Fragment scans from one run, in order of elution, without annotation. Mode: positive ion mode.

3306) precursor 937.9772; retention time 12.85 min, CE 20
mz = 156.0745; int = 39
mz = 593.0057; int = 78
mz = 707.9966; int = 100

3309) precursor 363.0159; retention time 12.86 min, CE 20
mz = 133.0267; int = 100

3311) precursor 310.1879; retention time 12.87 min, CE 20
mz = 295.1703; int = 100
mz = 296.1736; int = 23
mz = 297.1810; int = 5

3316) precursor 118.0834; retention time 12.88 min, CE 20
mz = 118.0855; int = 100

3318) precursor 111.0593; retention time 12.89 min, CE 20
mz = 82.0528; int = 100

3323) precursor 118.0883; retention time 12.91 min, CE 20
mz = 118.0857; int = 100

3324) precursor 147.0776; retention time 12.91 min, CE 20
mz = 84.0451; int = 100

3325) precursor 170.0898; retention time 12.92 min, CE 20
mz = 96.0686; int = 100
mz = 109.0758; int = 56
mz = 124.0856; int = 77
mz = 170.0911; int = 84

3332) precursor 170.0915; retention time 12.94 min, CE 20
mz = 95.0601; int = 33
mz = 96.0687; int = 100
mz = 97.0745; int = 28
mz = 124.0855; int = 45
mz = 170.0897; int = 51

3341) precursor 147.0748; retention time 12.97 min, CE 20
mz = 84.0447; int = 100

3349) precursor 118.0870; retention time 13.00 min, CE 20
mz = 118.0854; int = 100

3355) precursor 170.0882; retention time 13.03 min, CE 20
mz = 95.0608; int = 32
mz = 96.0682; int = 100
mz = 97.0753; int = 18
mz = 109.0763; int = 36
mz = 124.0862; int = 47
mz = 126.1022; int = 20
mz = 170.0902; int = 41

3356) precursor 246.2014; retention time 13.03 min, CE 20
mz = 88.0759; int = 17
mz = 106.0871; int = 18
mz = 246.2053; int = 100

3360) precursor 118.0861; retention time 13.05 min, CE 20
mz = 118.0856; int = 100

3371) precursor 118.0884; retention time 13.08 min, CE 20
mz = 118.0858; int = 100

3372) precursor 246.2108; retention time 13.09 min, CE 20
mz = 88.0758; int = 100

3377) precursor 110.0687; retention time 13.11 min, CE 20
mz = 82.0529; int = 100
mz = 83.0603; int = 69
mz = 110.0719; int = 79

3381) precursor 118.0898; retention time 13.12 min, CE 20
mz = 118.0853; int = 100

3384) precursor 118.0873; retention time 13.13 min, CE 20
mz = 118.0859; int = 100

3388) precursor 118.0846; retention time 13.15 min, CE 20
mz = 118.0856; int = 100

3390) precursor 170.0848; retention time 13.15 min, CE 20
mz = 95.0604; int = 27
mz = 96.0690; int = 100
mz = 109.0764; int = 27
mz = 124.0861; int = 37
mz = 126.1014; int = 19

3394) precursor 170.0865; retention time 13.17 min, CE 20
mz = 95.0609; int = 33
mz = 96.0685; int = 100
mz = 97.0752; int = 31
mz = 109.0768; int = 42
mz = 124.0854; int = 45
mz = 126.1011; int = 22
mz = 170.0899; int = 46

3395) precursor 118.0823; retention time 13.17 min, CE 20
mz = 118.0854; int = 100

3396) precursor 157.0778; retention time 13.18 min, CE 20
mz = 81.0451; int = 3
mz = 82.0524; int = 8
mz = 83.0605; int = 22
mz = 93.0449; int = 13
mz = 95.0604; int = 8
mz = 98.9755; int = 3
mz = 110.0713; int = 100
mz = 111.0743; int = 6

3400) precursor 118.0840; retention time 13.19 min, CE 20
mz = 118.0853; int = 100

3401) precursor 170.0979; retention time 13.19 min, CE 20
mz = 83.0603; int = 14
mz = 95.0605; int = 30
mz = 96.0684; int = 100
mz = 109.0761; int = 39
mz = 124.0866; int = 34
mz = 126.1002; int = 16

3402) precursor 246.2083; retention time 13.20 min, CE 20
mz = 246.2053; int = 100

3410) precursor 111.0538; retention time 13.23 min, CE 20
mz = 82.0526; int = 71
mz = 83.0603; int = 100
mz = 111.0559; int = 57

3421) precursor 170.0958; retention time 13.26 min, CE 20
mz = 95.0606; int = 26
mz = 96.0684; int = 100
mz = 97.0764; int = 18
mz = 109.0761; int = 26
mz = 124.0862; int = 29
mz = 126.1024; int = 16

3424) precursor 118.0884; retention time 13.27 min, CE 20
mz = 118.0860; int = 100

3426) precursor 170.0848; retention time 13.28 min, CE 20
mz = 95.0606; int = 22
mz = 96.0685; int = 100
mz = 97.0756; int = 18
mz = 109.0765; int = 23
mz = 124.0856; int = 28
mz = 126.1014; int = 22

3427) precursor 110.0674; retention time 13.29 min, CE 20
mz = 82.0526; int = 73
mz = 83.0614; int = 100

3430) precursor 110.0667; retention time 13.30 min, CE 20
mz = 81.0447; int = 96
mz = 82.0524; int = 100
mz = 83.0608; int = 100

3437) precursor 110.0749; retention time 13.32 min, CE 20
mz = 82.0532; int = 100
mz = 83.0606; int = 90
mz = 110.0715; int = 58

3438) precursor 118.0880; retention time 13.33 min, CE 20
mz = 118.0851; int = 100

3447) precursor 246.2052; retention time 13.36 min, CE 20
mz = 246.2054; int = 100

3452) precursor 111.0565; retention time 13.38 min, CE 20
mz = 82.0530; int = 100
mz = 111.0555; int = 62

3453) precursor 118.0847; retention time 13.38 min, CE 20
mz = 118.0854; int = 100

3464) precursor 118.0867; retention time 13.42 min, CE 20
mz = 118.0860; int = 100

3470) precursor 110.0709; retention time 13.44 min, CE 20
mz = 82.0527; int = 100

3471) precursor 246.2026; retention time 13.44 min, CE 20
mz = 246.2061; int = 100

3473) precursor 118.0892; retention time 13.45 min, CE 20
mz = 118.0854; int = 100

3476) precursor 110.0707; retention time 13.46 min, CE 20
mz = 82.0535; int = 100

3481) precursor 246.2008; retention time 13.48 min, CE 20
mz = 88.0762; int = 100

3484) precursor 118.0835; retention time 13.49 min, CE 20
mz = 118.0851; int = 100

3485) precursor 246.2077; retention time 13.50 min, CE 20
mz = 88.0751; int = 26
mz = 246.2063; int = 100

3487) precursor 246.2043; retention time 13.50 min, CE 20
mz = 246.2063; int = 100

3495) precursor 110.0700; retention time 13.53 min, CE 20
mz = 82.0521; int = 100

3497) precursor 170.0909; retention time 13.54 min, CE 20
mz = 95.0605; int = 34
mz = 96.0689; int = 100
mz = 97.0750; int = 34
mz = 109.0765; int = 44
mz = 124.0858; int = 29
mz = 126.1000; int = 26
mz = 170.0897; int = 52

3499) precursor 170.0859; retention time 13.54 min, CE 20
mz = 95.0602; int = 36
mz = 96.0685; int = 100
mz = 109.0762; int = 40
mz = 124.0856; int = 41
mz = 126.1020; int = 30

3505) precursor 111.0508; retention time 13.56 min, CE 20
mz = 82.0529; int = 100

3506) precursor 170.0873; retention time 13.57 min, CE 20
mz = 95.0603; int = 29
mz = 96.0685; int = 100
mz = 109.0755; int = 29
mz = 124.0860; int = 21

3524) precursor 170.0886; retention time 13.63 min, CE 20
mz = 96.0683; int = 100
mz = 109.0752; int = 36
mz = 124.0857; int = 31
mz = 170.0900; int = 40

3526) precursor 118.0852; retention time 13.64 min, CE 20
mz = 72.0808; int = 26
mz = 118.0852; int = 100

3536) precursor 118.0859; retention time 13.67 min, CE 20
mz = 118.0856; int = 100

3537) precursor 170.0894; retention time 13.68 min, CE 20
mz = 95.0601; int = 33
mz = 96.0679; int = 100
mz = 109.0751; int = 28
mz = 124.0858; int = 33
mz = 170.0903; int = 49

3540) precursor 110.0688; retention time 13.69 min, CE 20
mz = 82.0528; int = 100

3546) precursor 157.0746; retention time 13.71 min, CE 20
mz = 81.0445; int = 5
mz = 82.0532; int = 7
mz = 83.0605; int = 20
mz = 93.0448; int = 13
mz = 95.0602; int = 11
mz = 98.9753; int = 3
mz = 110.0712; int = 100
mz = 111.0733; int = 4

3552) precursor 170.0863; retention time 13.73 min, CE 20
mz = 96.0687; int = 100
mz = 124.0859; int = 36
mz = 170.0902; int = 65

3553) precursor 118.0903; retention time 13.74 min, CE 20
mz = 118.0852; int = 100

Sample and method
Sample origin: Homo sapiens
MS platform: Bruker Impact II QqTOF
Method: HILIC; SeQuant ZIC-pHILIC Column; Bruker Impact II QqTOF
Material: serum
Clinical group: compensated NAFLD-related cirrhosis
This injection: chromatography: HILIC; SeQuant ZIC-pHILIC Column
Dataset: Cirrhosis-related metabolomics study
Accession: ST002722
